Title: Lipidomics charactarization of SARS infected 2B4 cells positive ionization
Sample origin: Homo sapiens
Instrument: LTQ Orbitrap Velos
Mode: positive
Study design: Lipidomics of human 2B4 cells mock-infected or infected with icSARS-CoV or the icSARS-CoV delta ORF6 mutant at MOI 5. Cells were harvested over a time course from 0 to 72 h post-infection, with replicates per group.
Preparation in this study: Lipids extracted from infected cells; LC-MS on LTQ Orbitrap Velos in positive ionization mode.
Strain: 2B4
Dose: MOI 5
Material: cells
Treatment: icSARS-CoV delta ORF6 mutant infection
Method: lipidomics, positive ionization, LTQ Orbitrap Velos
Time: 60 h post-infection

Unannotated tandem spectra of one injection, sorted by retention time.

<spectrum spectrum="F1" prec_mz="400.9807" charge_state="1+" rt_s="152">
<mz_array>400.9813 384.9472 119.0843 283.2592 151.0225 111.0439 344.9700 129.0532 122.1064 368.6554 263.7229 96.9287</mz_array>
<intensity_array>1.000 0.013 0.011 0.011 0.010 0.007 0.007 0.007 0.006 0.006 0.005 0.005</intensity_array>
</spectrum>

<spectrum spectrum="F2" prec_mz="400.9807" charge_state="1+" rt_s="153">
<mz_array>383.1960 300.1821 299.1963 340.9755 384.0920 357.1588 355.2337 201.1491 329.1972 386.0291 301.0826 311.2814 365.2957 303.1038 345.1802 213.1966 283.1776 359.1707 265.1577 327.2387 373.2378 344.1982 151.0236 119.0705 312.2674 227.1018 369.9536 111.1491 325.0873 273.1094 364.4478 323.0034 229.1390 307.2212 274.1239 356.1925</mz_array>
<intensity_array>1.000 0.324 0.213 0.205 0.203 0.174 0.169 0.169 0.162 0.151 0.146 0.111 0.090 0.089 0.086 0.085 0.071 0.067 0.062 0.060 0.057 0.053 0.052 0.048 0.047 0.042 0.041 0.040 0.038 0.037 0.037 0.035 0.034 0.033 0.030 0.029</intensity_array>
</spectrum>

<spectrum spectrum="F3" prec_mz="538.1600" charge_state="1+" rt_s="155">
<mz_array>301.0562 299.0595 283.0464 149.0435 417.0318 281.0494 521.9135 300.0591 346.9718 522.9125 502.0519 167.0543 282.0485 460.9483 361.0240 151.0399 353.2674 520.0683 345.9739 223.0636 221.0824 478.9594 492.0752 150.0428 343.0139 491.0825 359.0277 510.0963 344.9716 360.0242 521.0712 415.0314 509.0938 328.9645 461.9503 341.0105</mz_array>
<intensity_array>1.000 0.799 0.662 0.651 0.546 0.526 0.449 0.375 0.375 0.302 0.274 0.264 0.250 0.188 0.187 0.151 0.134 0.132 0.120 0.112 0.109 0.104 0.094 0.093 0.091 0.086 0.079 0.074 0.069 0.067 0.066 0.065 0.059 0.059 0.058 0.056</intensity_array>
</spectrum>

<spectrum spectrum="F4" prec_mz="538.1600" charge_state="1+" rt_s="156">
<mz_array>521.1476 520.1821 505.1150 283.0360 281.0392 433.2923 519.2712 353.2876 529.4745 521.9567 282.0439 528.4849 494.2414</mz_array>
<intensity_array>1.000 0.319 0.294 0.083 0.051 0.049 0.039 0.032 0.029 0.028 0.027 0.026 0.023</intensity_array>
</spectrum>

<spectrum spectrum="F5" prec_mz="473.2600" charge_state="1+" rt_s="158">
<mz_array>455.1294 456.0905 431.1998 413.1517 429.2679 464.7577 401.2076 417.2465 411.4424 463.8580 427.2862 357.1724 437.2330 452.4330 299.7615 397.4720 457.2545 443.1798 442.0378 416.2803 430.4453 445.2449 465.9339 377.2610 398.3228 446.1249 415.2597 311.9847 449.7791 399.0323 271.2494 341.2683 283.1806 372.2239 409.2429 461.0731</mz_array>
<intensity_array>1.000 0.584 0.356 0.353 0.275 0.171 0.159 0.151 0.149 0.131 0.131 0.103 0.103 0.102 0.093 0.086 0.084 0.084 0.082 0.075 0.072 0.070 0.069 0.066 0.064 0.064 0.059 0.058 0.052 0.051 0.051 0.050 0.049 0.049 0.048 0.048</intensity_array>
</spectrum>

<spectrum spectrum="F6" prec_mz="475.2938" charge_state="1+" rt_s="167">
<mz_array>419.1953 457.1846 416.2180 363.2009 466.2782 458.0605 415.2311 431.3145 459.0311 440.2467 441.1367 377.2696</mz_array>
<intensity_array>1.000 0.191 0.184 0.116 0.080 0.060 0.045 0.034 0.031 0.026 0.023 0.021</intensity_array>
</spectrum>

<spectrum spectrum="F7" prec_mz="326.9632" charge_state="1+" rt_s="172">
<mz_array>326.9610 98.9834 174.9907 233.0340 308.0595 256.9558 285.0092 286.0064 133.0847 311.9416 238.8632 196.2437 122.1540</mz_array>
<intensity_array>1.000 0.490 0.101 0.028 0.027 0.022 0.018 0.016 0.015 0.015 0.012 0.010 0.010</intensity_array>
</spectrum>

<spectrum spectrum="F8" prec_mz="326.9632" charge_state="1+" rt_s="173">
<mz_array>250.9570 309.1508 174.8997 267.1924 308.1665 133.0791 291.2160 317.9600 239.2708 221.1141 177.1288 296.9783 271.2268 281.2681 264.9968</mz_array>
<intensity_array>1.000 0.234 0.066 0.049 0.045 0.043 0.035 0.033 0.027 0.026 0.025 0.022 0.022 0.021 0.021</intensity_array>
</spectrum>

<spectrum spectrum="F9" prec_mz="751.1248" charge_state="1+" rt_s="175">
<mz_array>733.9498 716.1156 732.5925 364.2665 653.5278 741.4542 723.3439 734.8050 742.4562 746.6120 717.1396 688.7303 624.6028 691.2963 565.5751 721.5075 635.5764 566.4365 664.5307 652.6456</mz_array>
<intensity_array>1.000 0.747 0.078 0.074 0.072 0.052 0.044 0.042 0.041 0.040 0.038 0.035 0.034 0.032 0.028 0.028 0.027 0.024 0.024 0.023</intensity_array>
</spectrum>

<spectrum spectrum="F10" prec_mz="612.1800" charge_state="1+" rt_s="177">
<mz_array>357.0641 595.1079 355.0669 183.0663 356.0670 221.0825 285.0076 287.0041 301.0570 149.0436 182.0576 239.0921 286.0079 402.9777 299.0600 283.0461 223.0792 222.0830 281.0478 412.0419 420.9891 417.0300 182.0828 198.0536 595.9302 91.0565 430.0536 300.0528 241.0891 534.9629 378.9895 120.8340 241.1243 328.9352 238.9412 496.3610</mz_array>
<intensity_array>1.000 0.728 0.616 0.409 0.365 0.291 0.289 0.274 0.199 0.160 0.153 0.149 0.133 0.130 0.124 0.117 0.109 0.106 0.103 0.097 0.097 0.081 0.079 0.078 0.076 0.072 0.072 0.065 0.061 0.061 0.057 0.049 0.048 0.048 0.046 0.045</intensity_array>
</spectrum>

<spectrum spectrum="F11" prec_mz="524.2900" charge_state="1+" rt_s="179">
<mz_array>506.2078 339.2462 507.2616 480.2641 508.1773 481.2491 464.3143 515.8574 489.2725 514.9249 493.4000 419.2307 437.1598 436.1144 383.7088 501.8573 184.1104 479.0105 376.9306 486.9520</mz_array>
<intensity_array>1.000 0.575 0.283 0.053 0.049 0.047 0.040 0.038 0.031 0.030 0.030 0.026 0.025 0.022 0.022 0.021 0.021 0.020 0.020 0.020</intensity_array>
</spectrum>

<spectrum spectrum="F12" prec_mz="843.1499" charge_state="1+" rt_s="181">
<mz_array>412.0417 411.0576 808.1114</mz_array>
<intensity_array>1.000 0.726 0.350</intensity_array>
</spectrum>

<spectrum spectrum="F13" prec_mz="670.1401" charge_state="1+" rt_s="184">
<mz_array>653.1563 652.3964 651.3138 660.6378 626.2423 654.9075 647.9816 533.5433 611.2694 661.5565 583.5737 584.7471 642.5432 572.4275 608.2725 556.1678 571.3334 635.0283 485.4451 624.2719 639.5427 648.7670 633.5505 614.2670 582.3650 439.1879 615.6854</mz_array>
<intensity_array>1.000 0.304 0.110 0.071 0.064 0.057 0.054 0.051 0.051 0.049 0.042 0.038 0.038 0.033 0.033 0.032 0.032 0.032 0.029 0.028 0.028 0.027 0.025 0.024 0.021 0.021 0.020</intensity_array>
</spectrum>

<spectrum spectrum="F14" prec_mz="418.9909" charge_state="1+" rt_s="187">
<mz_array>363.1595 401.1069 402.1817 403.1106 265.2748 275.2488 410.0849 400.1985 127.0729 293.1729 375.2573 383.3398 409.1855 359.1514 374.3383 391.4586 388.6649 351.6732 121.0849 312.0772 307.2780 373.1570 335.2322 346.9280 355.2945 362.1868 286.8299 404.9810 155.1101 398.0710 247.2334 338.2613 384.2507 386.6678 405.7744 228.1508</mz_array>
<intensity_array>1.000 0.938 0.413 0.290 0.192 0.167 0.162 0.147 0.120 0.108 0.095 0.057 0.054 0.053 0.052 0.050 0.047 0.044 0.044 0.040 0.039 0.038 0.036 0.031 0.031 0.030 0.029 0.029 0.028 0.024 0.023 0.023 0.022 0.022 0.022 0.022</intensity_array>
</spectrum>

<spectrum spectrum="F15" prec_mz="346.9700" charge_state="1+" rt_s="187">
<mz_array>108.0436 329.0497 109.0466 239.0802 254.0428 311.0402 269.9745 116.9765 140.9323 94.8976</mz_array>
<intensity_array>1.000 0.277 0.086 0.075 0.069 0.069 0.044 0.025 0.025 0.025</intensity_array>
</spectrum>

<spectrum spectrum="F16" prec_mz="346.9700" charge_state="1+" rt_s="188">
<mz_array>329.0240 108.0047 330.2291 319.2284 311.2265 301.2669 338.2481 247.1967 287.1734 303.1192 291.0718 312.0828 310.1480 289.2449 229.1942 334.9759 151.0969 331.0607 302.3132 239.0209</mz_array>
<intensity_array>1.000 0.134 0.100 0.051 0.049 0.049 0.048 0.045 0.040 0.039 0.033 0.028 0.025 0.025 0.025 0.025 0.023 0.023 0.021 0.021</intensity_array>
</spectrum>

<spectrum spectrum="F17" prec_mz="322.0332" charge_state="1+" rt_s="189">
<mz_array>322.0317 304.0218 268.9765 295.0188 276.8129 305.0269 194.1749 270.9714 251.0311 214.0706 175.0040 101.9427 200.8768 123.0446 167.0559</mz_array>
<intensity_array>1.000 0.815 0.214 0.070 0.054 0.043 0.039 0.038 0.038 0.036 0.031 0.027 0.027 0.026 0.025</intensity_array>
</spectrum>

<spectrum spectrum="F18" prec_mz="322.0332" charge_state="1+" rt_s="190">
<mz_array>304.9940 286.8932 304.2022 303.3284 285.2126 252.2027 300.7740 269.0223 294.1329 221.8959 261.2089 305.7905 251.2807 258.2514 207.1864 181.1624 262.0378 211.0158 223.2094 288.3361 247.0487 212.0532 293.1793 199.2505 216.1276 122.9778 281.3320 287.6949 137.0249 249.2175</mz_array>
<intensity_array>1.000 0.767 0.668 0.154 0.071 0.066 0.065 0.054 0.053 0.052 0.051 0.051 0.049 0.048 0.047 0.041 0.039 0.039 0.032 0.031 0.029 0.027 0.026 0.024 0.024 0.023 0.022 0.022 0.021 0.021</intensity_array>
</spectrum>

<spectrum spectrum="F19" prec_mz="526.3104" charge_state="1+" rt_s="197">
<mz_array>508.2908 341.2560 509.2961 385.2623 517.9523 517.2216 507.4246 491.1019 421.3033 482.0680 466.2054 504.0041 510.2741</mz_array>
<intensity_array>1.000 0.282 0.237 0.111 0.090 0.080 0.067 0.046 0.042 0.027 0.026 0.024 0.022</intensity_array>
</spectrum>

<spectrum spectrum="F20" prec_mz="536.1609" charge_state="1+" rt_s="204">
<mz_array>299.0594 281.0490 149.0437 415.0331 344.9735 359.0256 167.0541 221.0824 223.0619 341.0151 239.0928 520.9135 326.9629 225.0410 355.0667</mz_array>
<intensity_array>1.000 0.653 0.457 0.360 0.253 0.158 0.148 0.111 0.089 0.076 0.057 0.041 0.036 0.029 0.024</intensity_array>
</spectrum>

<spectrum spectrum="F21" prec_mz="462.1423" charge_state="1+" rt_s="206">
<mz_array>445.1141 444.1143 453.2808 440.5061 429.0909</mz_array>
<intensity_array>1.000 0.235 0.178 0.026 0.021</intensity_array>
</spectrum>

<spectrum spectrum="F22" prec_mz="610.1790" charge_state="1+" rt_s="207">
<mz_array>355.0667 285.0072 221.0823 299.0591 239.0929 281.0490 149.0436 400.9810 415.0331 418.9915 344.9734 167.0541 91.0566 268.9749 225.0412</mz_array>
<intensity_array>1.000 0.349 0.245 0.186 0.143 0.129 0.129 0.087 0.074 0.067 0.055 0.044 0.034 0.026 0.024</intensity_array>
</spectrum>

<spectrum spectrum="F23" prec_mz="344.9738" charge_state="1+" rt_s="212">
<mz_array>327.0705 344.9709 317.0889 327.2333 326.0703 269.9750 328.9575 288.2903 286.0042 285.0084 97.0997 319.1957 145.9458 123.1405 98.0248 110.0240 98.0216</mz_array>
<intensity_array>1.000 0.486 0.378 0.198 0.184 0.106 0.096 0.075 0.065 0.056 0.055 0.052 0.051 0.050 0.044 0.043 0.043</intensity_array>
</spectrum>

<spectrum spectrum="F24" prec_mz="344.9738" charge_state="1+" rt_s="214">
<mz_array>327.1323 328.9203 328.0732 315.0501 301.1102 309.1850 317.2954</mz_array>
<intensity_array>1.000 0.244 0.044 0.027 0.024 0.022 0.020</intensity_array>
</spectrum>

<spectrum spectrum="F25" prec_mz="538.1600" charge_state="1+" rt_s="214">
<mz_array>301.0567 299.0598 149.0437 283.0463 417.0320 281.0493 300.0599 521.9147 346.9718 522.9130 460.9471 167.0543 151.0406 282.0493 361.0225 344.9740 345.9738 221.0827 520.0212 223.0627 359.0270 343.0133 416.0327 415.0332 225.0568 150.0428 239.0924 520.9116 478.9574 353.2679 91.0571 169.0506 360.0210 222.0835 462.9198 341.0118</mz_array>
<intensity_array>1.000 0.882 0.729 0.662 0.614 0.576 0.383 0.367 0.329 0.323 0.258 0.224 0.211 0.204 0.188 0.160 0.116 0.111 0.095 0.090 0.089 0.087 0.083 0.080 0.079 0.072 0.065 0.063 0.059 0.054 0.044 0.044 0.042 0.039 0.036 0.033</intensity_array>
</spectrum>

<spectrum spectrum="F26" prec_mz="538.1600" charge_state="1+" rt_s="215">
<mz_array>521.0792 505.0742 520.1758 282.9768 280.9815 282.0047 521.9824 433.2527</mz_array>
<intensity_array>1.000 0.319 0.123 0.087 0.060 0.045 0.023 0.022</intensity_array>
</spectrum>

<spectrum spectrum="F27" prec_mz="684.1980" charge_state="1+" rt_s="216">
<mz_array>359.0258 341.0149 221.0825 285.0073 149.0436 225.0410 355.0672 299.0589 239.0931 324.9832 281.0498 167.0535 400.9830 91.0564 223.0617 429.0880 342.9923 418.9872 484.3957 279.8496 465.8828 510.0375 222.7702 528.2370 436.9297 176.1420 135.0709 112.0284 186.7927 575.4736 256.9800 181.8249 466.9846 266.9769 92.9891 268.8839</mz_array>
<intensity_array>1.000 0.464 0.401 0.399 0.373 0.316 0.208 0.184 0.147 0.132 0.125 0.110 0.099 0.085 0.067 0.061 0.046 0.043 0.040 0.037 0.036 0.036 0.035 0.034 0.034 0.033 0.033 0.032 0.031 0.031 0.031 0.031 0.030 0.028 0.028 0.028</intensity_array>
</spectrum>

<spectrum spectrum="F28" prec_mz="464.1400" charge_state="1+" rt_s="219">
<mz_array>404.9380 445.9992 128.9525 300.2878 275.9316 386.9494 144.1188 97.0017 101.9732 283.1114 141.9350</mz_array>
<intensity_array>1.000 0.243 0.151 0.110 0.107 0.097 0.096 0.096 0.093 0.090 0.082</intensity_array>
</spectrum>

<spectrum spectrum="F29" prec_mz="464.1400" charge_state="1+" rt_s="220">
<mz_array>447.1938 446.0811 378.9547 455.8927 404.1202 329.0376 454.8215 327.7951 420.7627 411.3100 428.2739 379.8608 171.1395 419.7501 392.3510 416.2547 458.3823 405.9192 452.9122 436.2431 403.0482 422.0718 184.0195 400.8930 432.7786 406.6869 290.1635 315.3609 429.2171 448.0049 268.9219 319.2710 461.5388</mz_array>
<intensity_array>1.000 0.915 0.183 0.129 0.111 0.108 0.101 0.090 0.069 0.052 0.050 0.048 0.043 0.041 0.039 0.037 0.036 0.033 0.033 0.032 0.030 0.029 0.028 0.028 0.028 0.027 0.026 0.025 0.025 0.024 0.023 0.020 0.020</intensity_array>
</spectrum>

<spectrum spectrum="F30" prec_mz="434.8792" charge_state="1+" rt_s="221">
<mz_array>322.8966 320.8640 324.8720 417.2131 416.1228 426.3761 210.8865 418.2454 298.9433 399.1599 350.0786 212.9103 390.3745 406.9857 406.2206 349.2968 391.1191 379.1380 374.3081 321.9205 347.0966</mz_array>
<intensity_array>1.000 0.388 0.325 0.237 0.118 0.100 0.096 0.081 0.076 0.045 0.035 0.031 0.029 0.024 0.023 0.023 0.022 0.022 0.022 0.020 0.020</intensity_array>
</spectrum>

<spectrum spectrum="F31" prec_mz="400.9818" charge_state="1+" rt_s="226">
<mz_array>383.1616 300.1050 400.9837 385.8496 384.1241 299.1509 301.2541 128.8989 357.1402 341.1480 201.0649 365.2427 329.1482 371.2111 311.2224 339.1708 326.9743 283.2788 322.9963 315.0798 355.1890 389.1046 264.8822 287.2389 392.7967 135.0876 202.1457 281.1429 227.0802 307.7074 199.1099 281.8883 273.0982 319.2566 391.7453 340.2573</mz_array>
<intensity_array>1.000 0.429 0.407 0.379 0.319 0.313 0.275 0.269 0.205 0.198 0.181 0.131 0.121 0.114 0.095 0.088 0.085 0.078 0.069 0.069 0.067 0.061 0.059 0.058 0.055 0.054 0.049 0.047 0.047 0.047 0.046 0.046 0.045 0.044 0.042 0.041</intensity_array>
</spectrum>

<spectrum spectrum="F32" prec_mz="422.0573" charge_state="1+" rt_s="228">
<mz_array>386.0353 346.9516 344.9736 128.9527 404.0431 403.9636 328.9427 144.9259 328.0474 150.8185 196.1095 316.1512 225.8569 377.8993</mz_array>
<intensity_array>1.000 0.832 0.445 0.220 0.188 0.157 0.144 0.130 0.089 0.063 0.059 0.057 0.054 0.053</intensity_array>
</spectrum>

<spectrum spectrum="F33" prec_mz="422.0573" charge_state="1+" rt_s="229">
<mz_array>404.0267 386.0896 413.0496 405.0966 413.8869 336.9175 377.9406 403.3548 286.8357 392.9451 415.3577 402.3460 363.8220 364.9066</mz_array>
<intensity_array>1.000 0.144 0.143 0.094 0.061 0.056 0.042 0.039 0.037 0.034 0.029 0.026 0.021 0.020</intensity_array>
</spectrum>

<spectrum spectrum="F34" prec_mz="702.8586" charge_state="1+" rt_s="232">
<mz_array>685.3997 694.2283 684.4723 566.8210 640.1322 431.0374 641.6246 602.6946 658.4070 642.3467 662.8876 517.5264 523.2218 508.8849 524.8795 667.4453 588.8688 670.8268 618.6627 604.5854 644.6816 695.2091 613.9108 635.1985 587.8405 617.8203 673.0385 575.2589 547.3327 696.5515 605.7637 538.4033 589.6025 659.2640 674.2521 502.3576</mz_array>
<intensity_array>1.000 0.793 0.765 0.422 0.298 0.286 0.254 0.254 0.206 0.203 0.201 0.196 0.183 0.172 0.172 0.171 0.167 0.161 0.160 0.159 0.146 0.139 0.137 0.133 0.132 0.127 0.124 0.121 0.119 0.112 0.109 0.107 0.107 0.092 0.090 0.090</intensity_array>
</spectrum>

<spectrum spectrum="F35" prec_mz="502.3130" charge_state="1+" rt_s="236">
<mz_array>485.1189 395.0619 121.0278 128.9521 241.9194 373.9429 459.0195 196.0916 222.8140 138.9009 92.0491 107.8673</mz_array>
<intensity_array>1.000 0.614 0.509 0.345 0.263 0.250 0.247 0.246 0.239 0.235 0.233 0.217</intensity_array>
</spectrum>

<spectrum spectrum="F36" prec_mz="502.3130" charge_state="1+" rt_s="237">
<mz_array>485.2685 484.2740 361.2883 459.2676 496.1064 281.0833 458.3519 494.0500 415.1348 442.3875 493.1616 416.7116 366.9687 497.8521 418.0241 387.1738 450.7972 366.0990 466.1635 472.2952 453.1714 389.2408 481.5610 457.5596 474.3352 312.2281 467.2409 404.4330 221.0680 383.8913 473.2436 285.7500 431.2635 480.9398 371.2508 284.1903</mz_array>
<intensity_array>1.000 0.991 0.552 0.494 0.260 0.205 0.198 0.194 0.170 0.140 0.107 0.105 0.101 0.099 0.081 0.078 0.074 0.063 0.054 0.051 0.050 0.050 0.049 0.048 0.047 0.046 0.045 0.039 0.038 0.037 0.036 0.032 0.031 0.031 0.031 0.030</intensity_array>
</spectrum>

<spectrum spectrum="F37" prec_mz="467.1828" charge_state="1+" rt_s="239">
<mz_array>458.6671 449.1080 450.0824 459.4427 423.1678 431.2979 437.0158 411.1168 463.3411 351.1818 377.3643 439.3012 273.0081 424.4591 408.7678 450.8721 330.9987 419.1731 407.0757 408.1115</mz_array>
<intensity_array>1.000 0.521 0.182 0.165 0.057 0.050 0.046 0.045 0.042 0.041 0.038 0.035 0.032 0.030 0.029 0.027 0.024 0.024 0.023 0.020</intensity_array>
</spectrum>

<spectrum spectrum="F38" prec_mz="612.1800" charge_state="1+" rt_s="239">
<mz_array>357.0648 355.0670 356.0683 285.0074 221.0823 287.0036 239.0926 149.0435 299.0595 286.0066 281.0488 223.0789 301.0569 402.9782 91.0568 417.0318 241.0915 420.9911 283.0477 300.0596 282.0464 167.0542 346.9698 151.0414 400.9814 142.8575 415.0311 101.8711 401.9923 250.2213 268.9785 176.1815 225.0426 143.8974 265.2024 177.9306</mz_array>
<intensity_array>1.000 0.597 0.355 0.318 0.271 0.236 0.190 0.179 0.163 0.162 0.125 0.111 0.111 0.110 0.091 0.091 0.066 0.066 0.060 0.054 0.046 0.041 0.041 0.041 0.038 0.035 0.031 0.030 0.028 0.027 0.026 0.026 0.026 0.025 0.024 0.023</intensity_array>
</spectrum>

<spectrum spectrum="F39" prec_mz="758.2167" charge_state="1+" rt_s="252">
<mz_array>503.0480 281.0001 429.1360 740.1971 184.0245 355.1356 341.0020 741.3801 415.0098 723.5405 221.0742 673.2953 573.5704 621.8962 714.5153 622.9943 751.7768 749.6223 299.2224 645.5453 265.1404 722.4385 695.6997 660.6877 697.4791 462.1019 698.3480 705.2346 564.3510 527.2607 267.0444 487.0083 537.8511 644.4501 614.2708</mz_array>
<intensity_array>1.000 0.665 0.306 0.229 0.178 0.156 0.143 0.106 0.102 0.079 0.074 0.071 0.052 0.049 0.048 0.044 0.041 0.041 0.040 0.040 0.034 0.033 0.030 0.029 0.027 0.027 0.026 0.025 0.024 0.024 0.023 0.023 0.023 0.021 0.020</intensity_array>
</spectrum>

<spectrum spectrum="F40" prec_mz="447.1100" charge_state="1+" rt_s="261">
<mz_array>431.0673 429.2435 430.1951 174.8688 417.1729 439.3996 438.1231 343.0934 403.1776</mz_array>
<intensity_array>1.000 0.190 0.137 0.088 0.067 0.032 0.030 0.024 0.020</intensity_array>
</spectrum>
